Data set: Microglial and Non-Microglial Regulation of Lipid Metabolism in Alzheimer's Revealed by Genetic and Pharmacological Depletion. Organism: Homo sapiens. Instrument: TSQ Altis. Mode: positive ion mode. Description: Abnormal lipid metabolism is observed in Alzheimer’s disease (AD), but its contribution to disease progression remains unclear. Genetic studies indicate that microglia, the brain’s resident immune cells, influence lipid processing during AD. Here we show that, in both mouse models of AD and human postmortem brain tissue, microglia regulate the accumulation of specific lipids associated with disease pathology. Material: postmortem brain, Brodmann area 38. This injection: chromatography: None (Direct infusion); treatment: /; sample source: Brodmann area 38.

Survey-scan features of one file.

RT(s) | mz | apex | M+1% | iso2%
5 | 568.8 | 2.3e5 | - | -
5 | 928.1 | 1.3e5 | - | -
6 | 553.6 | 2.6e5 | - | -
6 | 710.1 | 2.5e5 | - | -
6 | 992.6 | 1.5e5 | - | -
7 | 876.2 | 2.5e5 | 86 | -
8 | 598.6 | 2.6e5 | - | -
8 | 950.9 | 1.6e5 | - | -
9 | 585.6 | 2.3e5 | - | -
12 | 977.9 | 1.3e5 | - | -
13 | 552.7 | 1.7e5 | - | -
14 | 870.6 | 2.3e5 | 83 | -
14 | 745.8 | 1.6e5 | - | -
15 | 915.4 | 2.2e5 | - | -
15 | 883.0 | 1.9e5 | - | -
16 | 728.0 | 2.6e5 | - | -
16 | 629.0 | 1.9e5 | - | -
18 | 620.9 | 1.8e5 | - | -
18 | 959.1 | 1.8e5 | - | -
19 | 703.1 | 2.4e5 | - | -
19 | 996.3 | 1.7e5 | - | -
20 | 543.0 | 1.8e5 | - | -
21 | 615.0 | 2.5e5 | - | -
21 | 903.2 | 2.1e5 | - | -
21 | 961.4 | 1.9e5 | - | -
22 | 649.7 | 2.5e5 | - | -
22 | 677.3 | 2.5e5 | - | -
22 | 885.9 | 2.5e5 | - | -
22 | 965.4 | 2.3e5 | - | -
22 | 573.9 | 1.8e5 | - | -
22 | 875.9 | 1.8e5 | - | -
23 | 923.8 | 2.1e5 | - | -
24 | 698.7 | 2.6e5 | - | -
24 | 883.3 | 2.5e5 | - | -
24 | 873.3 | 2.5e5 | - | -
24 | 590.8 | 2.5e5 | - | -
24 | 553.0 | 2.5e5 | - | -
24 | 906.9 | 2.2e5 | - | -
24 | 667.8 | 2.0e5 | - | -
25 | 870.8 | 2.5e5 | - | -
25 | 599.4 | 2.5e5 | - | -
25 | 990.9 | 2.3e5 | 85 | -
25 | 628.8 | 2.2e5 | - | -
25 | 967.2 | 1.8e5 | - | -
26 | 918.0 | 2.4e5 | - | -
26 | 699.9 | 2.4e5 | - | -
26 | 637.9 | 2.3e5 | - | -
26 | 972.1 | 2.2e5 | - | -
26 | 521.4 | 2.0e5 | - | -
27 | 604.0 | 2.5e5 | - | -
27 | 656.9 | 2.4e5 | - | -
27 | 889.9 | 2.2e5 | - | -
27 | 916.2 | 2.2e5 | - | -
27 | 690.3 | 2.1e5 | - | -
27 | 581.8 | 1.9e5 | - | -
27 | 950.1 | 1.8e5 | - | -
27 | 537.6 | 1.8e5 | - | -
28 | 729.0 | 2.6e5 | - | -
28 | 568.4 | 2.5e5 | - | -
28 | 893.7 | 2.5e5 | - | -
28 | 661.9 | 2.5e5 | - | -
28 | 926.0 | 2.3e5 | - | -
28 | 548.9 | 2.2e5 | - | -
28 | 988.3 | 2.0e5 | - | -
28 | 590.1 | 2.0e5 | - | -
28 | 514.4 | 2.0e5 | - | -
29 | 912.1 | 2.6e5 | - | -
29 | 622.6 | 2.4e5 | - | -
29 | 906.6 | 2.4e5 | - | -
29 | 926.4 | 2.2e5 | - | -
29 | 941.2 | 2.2e5 | - | -
29 | 551.0 | 2.1e5 | - | -
29 | 552.4 | 1.9e5 | - | -
29 | 538.7 | 1.7e5 | - | -
30 | 980.1 | 2.6e5 | - | -
30 | 621.8 | 2.3e5 | - | -
30 | 932.4 | 2.2e5 | - | -
30 | 971.0 | 2.1e5 | - | -
30 | 641.6 | 2.1e5 | - | -
30 | 923.1 | 1.8e5 | - | -
31 | 921.2 | 2.6e5 | - | -
31 | 690.0 | 2.4e5 | - | -
31 | 952.6 | 2.3e5 | - | -
31 | 934.3 | 2.3e5 | - | -
31 | 988.7 | 2.1e5 | - | -
31 | 975.1 | 2.0e5 | - | -
31 | 542.1 | 1.9e5 | - | -
32 | 963.8 | 2.6e5 | - | -
32 | 592.4 | 2.5e5 | - | -
32 | 992.5 | 2.4e5 | - | -
33 | 825.2 | 2.6e5 | - | -
33 | 951.1 | 2.5e5 | - | -
33 | 905.7 | 2.4e5 | - | -
33 | 932.8 | 2.4e5 | - | -
33 | 613.9 | 2.4e5 | - | -
33 | 986.2 | 2.3e5 | - | -
33 | 676.0 | 2.3e5 | - | -
33 | 997.1 | 2.2e5 | - | -
33 | 656.3 | 2.2e5 | - | -
34 | 982.3 | 2.6e5 | - | -
